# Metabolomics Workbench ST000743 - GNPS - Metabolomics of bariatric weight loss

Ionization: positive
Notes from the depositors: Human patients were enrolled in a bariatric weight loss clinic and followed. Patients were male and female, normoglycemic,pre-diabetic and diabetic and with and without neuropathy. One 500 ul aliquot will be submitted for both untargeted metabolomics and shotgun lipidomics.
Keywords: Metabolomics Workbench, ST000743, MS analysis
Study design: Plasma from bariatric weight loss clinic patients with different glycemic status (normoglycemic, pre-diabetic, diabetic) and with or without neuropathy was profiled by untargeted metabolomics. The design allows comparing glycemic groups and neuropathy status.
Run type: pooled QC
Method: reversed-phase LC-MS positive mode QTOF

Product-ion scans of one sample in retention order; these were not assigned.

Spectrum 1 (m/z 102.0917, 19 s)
60.0450 [100]
60.0813 [16]
102.0886 [83]

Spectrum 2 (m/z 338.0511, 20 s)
71.0380 [15]
73.0346 [4]
88.0632 [18]
90.0605 [4]
105.0907 [4]
141.0645 [4]
143.0598 [3]
177.0426 [99]
179.0402 [100]
194.0707 [6]
196.0696 [5]
230.0457 [7]
232.0443 [11]
283.0532 [5]
285.0473 [22]
287.0430 [4]
336.0513 [4]
338.0479 [8]

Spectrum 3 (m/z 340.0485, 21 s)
71.0386 [13]
73.0345 [8]
88.0638 [11]
90.0614 [6]
105.0902 [4]
141.0671 [3]
157.1184 [4]
177.0427 [38]
179.0397 [100]
181.0374 [40]
194.0712 [3]
196.0677 [4]
232.0445 [6]
234.0428 [8]
285.0428 [9]
287.0462 [18]
305.1411 [3]
340.0532 [6]

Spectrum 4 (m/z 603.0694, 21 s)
177.0452 [58]
269.1271 [65]
301.1443 [34]
303.1336 [72]
315.1389 [47]
336.0555 [100]
338.0522 [74]
389.0581 [39]
390.0460 [46]
391.0546 [65]
443.0657 [73]
444.0412 [38]
444.0604 [34]
469.5596 [50]
470.5561 [93]
497.0512 [44]
550.0499 [47]
585.2555 [56]

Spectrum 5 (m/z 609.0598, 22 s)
112.8942 [33]
133.0868 [18]
244.7834 [18]
292.0240 [34]
315.3358 [13]
319.0309 [13]
376.6702 [14]
394.7812 [18]
428.7442 [15]
475.3501 [20]
481.2923 [16]
507.1099 [16]
556.5552 [21]
591.3651 [35]
592.3508 [100]
592.3885 [39]
600.3477 [18]
609.0593 [18]

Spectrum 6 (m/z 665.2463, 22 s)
112.8946 [66]
114.8940 [49]
136.9398 [50]
268.8328 [65]
270.8251 [56]
276.9035 [48]
278.8985 [46]
284.9763 [49]
292.8795 [84]
315.1339 [100]
318.9200 [63]
500.8593 [67]
522.9035 [55]
529.2090 [67]
566.9301 [91]
627.2137 [46]
629.2151 [56]
647.2454 [92]

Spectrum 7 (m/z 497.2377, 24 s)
136.9398 [46]
218.9432 [34]
234.9171 [25]
300.9474 [16]
316.9217 [50]
332.8947 [12]
398.9262 [18]
414.8992 [4]
497.2376 [100]

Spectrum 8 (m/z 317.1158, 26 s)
136.9401 [100]
218.9436 [48]
234.9173 [23]
317.1149 [18]

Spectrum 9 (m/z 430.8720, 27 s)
136.9398 [73]
234.9174 [100]
332.8954 [95]
370.9976 [2]
430.8723 [28]

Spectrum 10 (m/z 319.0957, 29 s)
94.9290 [4]
112.8961 [1]
136.9394 [17]
137.9449 [1]
138.9385 [20]
160.9001 [2]
176.8775 [2]
176.9350 [1]
218.9442 [5]
220.9025 [1]
220.9411 [11]
221.0346 [2]
233.0383 [3]
234.9174 [2]
236.9163 [7]
274.9097 [4]
302.1650 [1]
319.1002 [100]

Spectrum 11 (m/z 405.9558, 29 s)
105.0699 [18]
106.0729 [10]
107.0766 [2]
121.0645 [12]
122.0666 [7]
129.0561 [3]
147.0622 [2]
214.0518 [2]
267.1223 [3]
268.1292 [5]
269.1313 [6]
284.0195 [4]
302.0286 [6]
346.0196 [39]
361.9570 [2]
388.1874 [11]
389.1858 [100]
405.9574 [71]

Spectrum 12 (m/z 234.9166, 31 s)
136.9396 [100]
179.1076 [3]
234.9165 [30]

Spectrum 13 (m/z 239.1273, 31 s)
59.0511 [9]
77.0405 [7]
105.0340 [44]
117.0907 [4]
123.0796 [2]
163.0742 [100]
239.1285 [29]

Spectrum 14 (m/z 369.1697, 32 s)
105.0697 [7]
112.8927 [4]
136.9380 [5]
176.8757 [2]
218.9400 [3]
270.8359 [3]
279.0132 [4]
284.9662 [2]
286.9298 [4]
287.0557 [3]
287.1322 [2]
295.1287 [3]
307.0018 [3]
308.9771 [2]
325.0180 [3]
351.2069 [2]
351.2611 [2]
369.1661 [100]

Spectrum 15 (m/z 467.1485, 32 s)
136.9400 [1]
201.1741 [1]
317.1045 [1]
338.0425 [1]
339.2725 [2]
368.8552 [1]
369.1598 [3]
385.1606 [1]
393.0818 [2]
394.0914 [2]
406.9595 [5]
407.1890 [2]
409.1684 [5]
414.3006 [11]
432.3146 [7]
450.1546 [4]
450.3228 [12]
467.1487 [100]

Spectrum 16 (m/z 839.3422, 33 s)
425.1373 [49]
453.1682 [100]
839.3442 [12]

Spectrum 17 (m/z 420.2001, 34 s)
91.0551 [3]
111.0460 [3]
119.0493 [78]
129.0563 [4]
137.0575 [6]
147.0638 [9]
249.1079 [4]
265.1081 [44]
267.1156 [3]
283.1187 [100]
323.0457 [5]
367.2573 [2]
383.9756 [6]
384.1439 [2]
385.1617 [13]
385.3434 [4]
403.1756 [87]
420.2050 [40]

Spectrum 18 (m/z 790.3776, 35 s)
105.0698 [4]
121.0647 [3]
267.1217 [6]
281.1030 [2]
387.1824 [100]
404.2072 [69]
415.2087 [3]
453.1682 [7]
454.1715 [8]
790.3821 [34]

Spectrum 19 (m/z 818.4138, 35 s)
119.0851 [9]
135.0799 [2]
281.1375 [5]
387.1808 [27]
404.2068 [19]
415.2129 [100]
432.2390 [60]
818.4136 [37]

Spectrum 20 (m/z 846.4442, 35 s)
119.0852 [11]
135.0797 [3]
281.1379 [8]
295.1177 [2]
397.2011 [2]
415.2115 [100]
432.2385 [55]
846.4450 [25]

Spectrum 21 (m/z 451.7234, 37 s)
149.0920 [2]
151.1195 [9]
199.1572 [5]
301.2166 [7]
323.2830 [14]
353.8871 [7]
398.3199 [8]
415.2991 [22]
415.3237 [16]
416.3297 [100]
433.3024 [20]
433.3347 [12]
434.3285 [68]
435.3172 [26]

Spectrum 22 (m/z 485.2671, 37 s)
71.0620 [33]
133.0912 [1]
284.1773 [2]
305.0648 [2]
386.3299 [1]
414.3147 [1]
424.9893 [1]
425.1277 [5]
432.3290 [2]
441.3112 [2]
449.3810 [2]
450.3371 [1]
450.3664 [1]
467.3641 [1]
483.6935 [1]
485.2683 [100]

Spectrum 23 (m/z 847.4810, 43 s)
119.0857 [14]
120.0887 [4]
135.0803 [4]
281.1394 [8]
282.1422 [4]
295.1183 [2]
415.2128 [100]
416.2170 [97]
432.2396 [50]
433.2437 [50]

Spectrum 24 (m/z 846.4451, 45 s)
119.0852 [9]
135.0800 [3]
281.1387 [7]
397.1998 [2]
415.2115 [100]
432.2383 [36]
846.4435 [18]

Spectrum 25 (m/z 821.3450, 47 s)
407.1408 [14]
407.1846 [4]
437.1961 [9]
453.1697 [100]
821.3557 [23]

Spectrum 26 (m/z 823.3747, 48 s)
409.1699 [32]
437.1951 [100]
453.1688 [8]
454.1740 [4]
455.1702 [9]
823.3795 [70]

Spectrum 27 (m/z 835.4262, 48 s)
420.1954 [2]
421.2205 [100]
437.1942 [16]
453.1639 [4]
835.4263 [69]

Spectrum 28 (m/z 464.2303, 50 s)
165.0312 [5]
297.1254 [3]
353.1897 [11]
391.1432 [6]
447.2076 [100]
464.2302 [13]

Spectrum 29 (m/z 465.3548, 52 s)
59.0635 [7]
165.0305 [5]
279.2305 [5]
289.2084 [4]
298.1312 [4]
349.0970 [9]
354.1942 [13]
387.3269 [5]
391.1475 [4]
392.1420 [4]
401.3371 [15]
405.1658 [10]
405.1807 [6]
411.3289 [21]
429.3354 [45]
447.3477 [48]
448.2107 [100]
465.3563 [86]

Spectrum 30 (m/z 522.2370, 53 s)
260.9923 [4]
337.0256 [9]
385.1649 [4]
393.0871 [37]
449.1505 [100]
466.1727 [2]
505.2209 [16]
522.2423 [23]

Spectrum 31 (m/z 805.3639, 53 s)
301.1382 [2]
391.1809 [14]
407.1855 [3]
437.1942 [100]
453.1790 [3]
527.1962 [3]
805.3712 [48]

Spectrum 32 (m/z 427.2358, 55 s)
59.0623 [24]
89.0620 [1]
119.0851 [3]
133.0626 [1]
133.0873 [1]
159.0838 [1]
284.1747 [2]
293.2467 [1]
363.3282 [3]
373.3145 [2]
391.3264 [5]
409.2962 [1]
409.3299 [3]
409.3539 [1]
410.2845 [1]
410.3226 [6]
410.3935 [1]
427.2374 [100]

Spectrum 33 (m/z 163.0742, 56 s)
50.0208 [2]
51.0294 [5]
73.0690 [3]
77.0388 [61]
102.9687 [5]
105.0336 [100]
134.0956 [3]
145.0666 [5]
163.0763 [87]

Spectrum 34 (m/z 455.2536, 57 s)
59.0632 [24]
395.1748 [1]
402.3184 [1]
420.3312 [2]
438.3412 [1]
455.2545 [100]

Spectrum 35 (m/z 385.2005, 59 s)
59.0628 [3]
83.0518 [3]
105.0691 [2]
133.0649 [100]
235.1302 [5]
251.1295 [59]
332.2548 [3]
350.2835 [3]
367.2009 [6]
368.2843 [3]
385.1956 [10]

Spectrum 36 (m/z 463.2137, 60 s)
59.0611 [16]
227.0172 [4]
257.0277 [4]
301.1456 [2]
317.2086 [2]
321.2118 [5]
365.1320 [3]
365.1590 [3]
381.1084 [14]
381.2314 [6]
421.1798 [3]
422.1721 [8]
427.3412 [3]
433.1756 [5]
445.3333 [14]
446.2251 [3]
446.3485 [3]
463.2155 [100]

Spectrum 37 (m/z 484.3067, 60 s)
88.1125 [24]
263.1981 [4]
265.2184 [3]
279.2317 [4]
287.2220 [3]
301.2529 [3]
317.2522 [3]
327.2005 [7]
349.2697 [3]
389.3431 [16]
395.3325 [6]
403.3572 [56]
413.3409 [43]
421.3749 [4]
431.3530 [100]
449.3639 [59]
467.3721 [93]
484.3089 [56]

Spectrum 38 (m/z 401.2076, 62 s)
59.0623 [59]
88.1132 [100]
89.1163 [26]
119.0880 [9]
120.0882 [9]
133.0647 [20]
134.0683 [18]
159.1169 [8]
160.1205 [8]
187.1162 [10]
188.1119 [14]
233.1136 [28]
234.1196 [48]
338.1841 [11]
341.0877 [8]
383.3341 [8]
384.1898 [17]
384.2109 [7]

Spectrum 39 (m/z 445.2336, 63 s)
59.0635 [17]
119.0874 [2]
120.0863 [2]
185.1385 [1]
189.0867 [1]
265.1575 [2]
301.1516 [2]
325.1923 [3]
367.2994 [1]
384.9482 [1]
385.3055 [1]
386.2605 [1]
392.3078 [2]
396.2016 [1]
427.3325 [1]
428.2171 [5]
428.2309 [1]
445.2356 [100]

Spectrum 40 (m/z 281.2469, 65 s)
57.0729 [4]
81.0711 [3]
95.0844 [3]
107.0863 [3]
121.0315 [3]
123.0325 [4]
133.0662 [5]
135.0794 [3]
149.0223 [51]
150.0258 [78]
151.0273 [100]
205.0840 [7]
206.0917 [9]
207.0920 [19]
245.2211 [5]
253.2543 [2]
263.2366 [7]
281.2491 [25]

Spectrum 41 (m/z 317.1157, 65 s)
59.0581 [1]
81.0726 [1]
98.9762 [1]
135.1155 [1]
137.1246 [1]
151.1511 [1]
222.2323 [1]
246.2284 [2]
246.2457 [1]
254.2599 [2]
256.2731 [1]
256.9637 [5]
264.2435 [6]
281.2505 [2]
282.2509 [30]
299.2465 [1]
300.2638 [17]
317.1148 [100]

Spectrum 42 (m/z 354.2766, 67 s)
59.0626 [7]
88.1129 [100]
103.0801 [10]
119.0795 [5]
135.1216 [3]
175.1296 [3]
253.1382 [11]
271.9468 [6]
294.2100 [2]
319.2792 [4]
337.1779 [14]
337.2276 [11]
337.2561 [3]
354.2811 [98]

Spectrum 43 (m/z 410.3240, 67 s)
175.1505 [11]
195.1224 [11]
273.2250 [14]
279.2478 [10]
287.2762 [17]
291.2332 [12]
297.2677 [9]
315.2704 [17]
329.2751 [31]
331.2605 [9]
333.2751 [39]
339.2705 [9]
347.2950 [49]
357.2801 [92]
375.2943 [100]
393.2789 [9]
393.3063 [58]
410.3231 [64]

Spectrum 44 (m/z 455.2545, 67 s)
59.0624 [36]
263.1381 [1]
391.3542 [2]
395.1566 [3]
395.2263 [1]
419.3483 [3]
437.3543 [1]
455.2512 [100]

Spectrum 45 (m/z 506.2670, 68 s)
88.1101 [2]
104.1097 [4]
133.0998 [1]
184.0737 [9]
301.2518 [1]
383.9711 [3]
447.1952 [11]
447.2156 [2]
453.3427 [2]
471.2264 [2]
471.3441 [5]
471.3633 [4]
488.3297 [4]
488.3812 [2]
489.2237 [2]
489.2705 [1]
489.3579 [7]
506.2682 [100]

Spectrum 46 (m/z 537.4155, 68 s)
223.1805 [6]
282.0445 [6]
385.3178 [6]
389.2493 [7]
389.3512 [7]
405.3015 [8]
406.3073 [6]
450.1597 [17]
466.3748 [13]
483.3855 [7]
484.3852 [11]
501.4053 [41]
502.3837 [15]
502.4090 [28]
519.4102 [47]
520.2461 [50]
520.4133 [9]
537.4172 [100]

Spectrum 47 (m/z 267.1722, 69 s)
80.9742 [5]
98.9846 [100]
155.0474 [28]
193.1035 [2]
211.1078 [32]
249.1831 [2]
267.1743 [51]

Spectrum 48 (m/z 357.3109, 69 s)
59.0625 [82]
119.0828 [9]
135.1142 [5]
151.1078 [10]
190.1276 [9]
227.0486 [6]
284.1133 [18]
284.1237 [7]
294.2321 [7]
297.2632 [17]
322.2478 [18]
339.2675 [18]
340.1716 [44]
340.2314 [21]
340.2654 [16]
340.2973 [21]
341.0246 [5]
357.3139 [100]

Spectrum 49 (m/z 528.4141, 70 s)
133.0863 [6]
251.2065 [4]
345.2822 [5]
349.3232 [4]
351.2550 [6]
363.2932 [4]
371.2238 [9]
393.3028 [4]
405.3779 [4]
415.3658 [5]
429.3828 [4]
433.3737 [5]
439.3645 [4]
457.3704 [10]
475.3761 [22]
493.3892 [42]
511.3968 [49]
528.4183 [100]

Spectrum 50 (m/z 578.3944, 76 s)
184.0726 [14]
502.3305 [7]
520.3414 [100]
578.3950 [14]

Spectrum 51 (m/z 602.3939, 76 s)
184.0729 [10]
526.3293 [5]
544.3422 [100]
602.3921 [17]

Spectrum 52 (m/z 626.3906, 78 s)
184.0731 [6]
550.3340 [5]
568.3431 [100]
626.3970 [16]

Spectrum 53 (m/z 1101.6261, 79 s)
499.2310 [1]
523.2178 [1]
523.2437 [1]
542.3212 [1]
558.2976 [10]
582.2971 [12]
1101.6368 [100]

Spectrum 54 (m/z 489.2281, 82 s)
59.0623 [21]
105.0676 [4]
119.0858 [4]
120.0882 [1]
293.1026 [2]
303.2401 [1]
369.1698 [1]
392.3477 [1]
409.3737 [1]
416.2154 [5]
418.3803 [3]
431.1720 [3]
454.3342 [1]
471.3444 [3]
472.2764 [8]
472.3433 [1]
472.4000 [1]
489.2307 [100]

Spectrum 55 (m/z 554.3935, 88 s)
184.0733 [34]
478.3306 [6]
496.3411 [100]
554.3945 [18]

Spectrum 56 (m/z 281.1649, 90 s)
84.0819 [3]
121.0301 [3]
122.0328 [3]
123.0353 [4]
149.0230 [62]
150.0266 [87]
151.0280 [100]
205.0879 [5]
206.0883 [9]
207.0933 [17]
263.2436 [2]
281.1645 [27]

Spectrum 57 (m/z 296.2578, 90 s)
121.0279 [3]
149.0230 [100]
205.0860 [20]
279.1596 [24]
296.2600 [6]

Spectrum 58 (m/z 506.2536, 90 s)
104.1086 [5]
105.0700 [17]
119.0490 [3]
184.0749 [3]
249.1154 [15]
293.1010 [4]
306.2839 [2]
337.2720 [3]
365.2702 [23]
369.1696 [13]
383.1469 [5]
455.1934 [7]
475.7692 [4]
489.2321 [100]

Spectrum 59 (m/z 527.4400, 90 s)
59.0621 [17]
86.0983 [3]
104.1066 [8]
184.0746 [11]
240.0988 [5]
386.2956 [4]
431.1771 [6]
459.2628 [7]
468.2825 [4]
475.2266 [3]
478.2686 [5]
478.3314 [4]
484.2472 [3]
492.3647 [5]
497.7869 [8]
510.3252 [6]
510.4012 [3]
527.4403 [100]

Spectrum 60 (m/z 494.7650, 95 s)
86.0961 [6]
104.1041 [31]
124.9925 [11]
184.0785 [83]
205.1546 [5]
431.1841 [21]
432.1841 [21]
458.3762 [100]
459.3632 [43]
476.3051 [15]
476.3682 [7]
477.3678 [29]
477.4116 [15]
478.3387 [73]

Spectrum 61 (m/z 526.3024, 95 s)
104.1083 [11]
186.0801 [3]
203.0058 [7]
262.0816 [8]
385.2801 [7]
419.1924 [3]
459.2481 [19]
467.2488 [3]
468.3465 [4]
475.2194 [4]
483.2408 [3]
491.3815 [6]
491.4118 [5]
509.3774 [5]
509.4046 [4]
518.3242 [58]
518.3585 [3]
526.3045 [100]

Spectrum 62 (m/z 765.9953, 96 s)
459.2483 [18]
518.3238 [100]
519.3259 [3]
765.9911 [29]

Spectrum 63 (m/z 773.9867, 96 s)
104.1076 [8]
453.1771 [2]
459.2463 [17]
475.2244 [15]
518.3243 [48]
534.3005 [100]
535.3043 [2]
535.3166 [3]
611.1742 [5]
773.9772 [31]

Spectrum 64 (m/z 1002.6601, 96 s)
104.1074 [1]
478.3327 [1]
496.3419 [6]
497.3475 [1]
518.3236 [3]
534.2999 [2]
991.6788 [23]
992.6812 [1]
999.4536 [1]
1002.6628 [100]

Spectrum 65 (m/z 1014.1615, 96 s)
104.1073 [3]
459.2480 [26]
460.2528 [8]
518.3232 [100]
519.3263 [45]
1011.4390 [2]
1014.1561 [96]

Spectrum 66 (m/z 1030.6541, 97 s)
475.2187 [1]
476.2260 [1]
518.3245 [1]
534.2961 [12]
535.3016 [12]
1030.6388 [100]

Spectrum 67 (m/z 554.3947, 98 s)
104.1076 [3]
184.0732 [13]
478.3319 [9]
496.3416 [100]
554.3956 [14]

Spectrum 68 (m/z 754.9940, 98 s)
104.1071 [4]
184.0727 [5]
459.2513 [16]
478.3347 [5]
496.3406 [74]
518.3229 [100]
754.9924 [62]

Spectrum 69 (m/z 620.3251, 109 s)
104.1072 [3]
162.9458 [1]
184.0724 [3]
240.1080 [1]
296.0538 [1]
321.2130 [1]
342.1891 [1]
445.2046 [2]
457.2051 [4]
475.2218 [1]
501.2337 [3]
504.2776 [6]
560.3076 [13]
579.3984 [1]
618.3537 [1]
620.3259 [100]

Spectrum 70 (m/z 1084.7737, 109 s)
485.2683 [5]
544.3405 [100]
1084.7880 [73]

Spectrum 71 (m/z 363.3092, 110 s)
59.0603 [3]
89.0592 [11]
133.0886 [16]
153.0785 [7]
187.1497 [5]
195.1194 [30]
233.0408 [5]
251.0458 [82]
281.1809 [15]
303.2194 [100]
304.2347 [3]
321.2358 [4]
322.2027 [19]
328.2646 [5]
345.3054 [4]
346.2332 [5]
346.2730 [8]
346.3093 [5]

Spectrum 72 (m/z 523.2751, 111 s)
86.0970 [4]
104.1072 [25]
105.1104 [7]
124.9999 [6]
166.0625 [2]
184.0738 [100]
185.0767 [33]
258.1119 [3]
340.2935 [7]
446.2797 [4]
505.3513 [69]
521.6957 [6]

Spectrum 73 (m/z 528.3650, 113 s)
89.0597 [1]
104.1064 [4]
133.0852 [2]
161.0187 [1]
177.1117 [1]
327.2025 [2]
328.2061 [5]
329.2106 [6]
339.2951 [2]
425.2697 [3]
469.2930 [26]
469.3289 [1]
475.3820 [1]
487.2039 [8]
487.3209 [2]
493.4327 [1]
511.4049 [4]
528.3652 [100]

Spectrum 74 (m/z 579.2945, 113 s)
59.0623 [5]
301.1421 [100]
355.2132 [4]
435.1808 [3]
521.3566 [2]
561.4922 [4]
579.2995 [60]
